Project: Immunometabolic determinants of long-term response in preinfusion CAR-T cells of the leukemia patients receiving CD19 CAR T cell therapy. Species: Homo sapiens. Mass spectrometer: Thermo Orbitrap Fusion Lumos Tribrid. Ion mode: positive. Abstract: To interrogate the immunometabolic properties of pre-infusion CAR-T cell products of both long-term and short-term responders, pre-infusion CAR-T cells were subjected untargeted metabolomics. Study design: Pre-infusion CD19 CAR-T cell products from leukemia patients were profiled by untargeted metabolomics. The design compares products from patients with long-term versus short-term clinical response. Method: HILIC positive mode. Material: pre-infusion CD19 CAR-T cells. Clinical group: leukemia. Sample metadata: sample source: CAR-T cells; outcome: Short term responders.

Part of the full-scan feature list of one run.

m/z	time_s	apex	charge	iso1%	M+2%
120.102	357	1.2e6	1	6	-
102.091	357	1.3e5	-	-	-
154.044	357	1.1e5	-	-	-
131.118	358	7.3e5	-	-	-
116.082	358	1.3e5	-	-	-
367.094	358	1.3e5	-	-	-
132.052	359	6.2e5	-	-	-
158.012	359	2.5e5	-	-	-
121.091	360	3.8e5	-	-	-
121.078	360	1.9e5	-	-	-
89.034	361	2.8e5	-	-	-
101.071	361	8.2e5	-	-	-
83.060	361	6.5e5	-	-	-
121.092	361	1.5e5	-	-	-
396.199	361	1.1e5	-	-	-
97.076	362	5.0e5	-	-	-
121.079	362	4.3e5	-	-	-
422.196	362	2.8e5	1	27	-
171.113	362	1.3e5	-	-	-
205.097	362	3.5e5	-	-	-
96.044	362	3.1e5	-	-	-
98.071	362	2.3e5	-	-	-
506.216	362	1.0e5	-	-	-
92.057	363	8.7e5	-	-	-
168.086	363	5.6e5	-	-	-
145.084	363	4.6e5	-	-	-
188.071	363	3.3e5	-	-	-
120.076	363	3.2e5	-	-	-
191.090	363	1.7e5	-	-	-
106.073	363	1.6e5	-	-	-
245.067	363	1.6e5	-	-	-
94.073	363	1.5e5	-	-	-
288.253	363	9.8e4	-	-	-
108.052	364	1.0e6	1	6	-
371.119	364	7.0e5	1	19	-
181.029	364	6.7e5	-	-	-
336.049	364	5.7e5	1	18	-
395.196	364	5.7e5	-	-	-
399.118	364	5.2e5	1	21	-
337.143	364	4.9e5	1	17	-
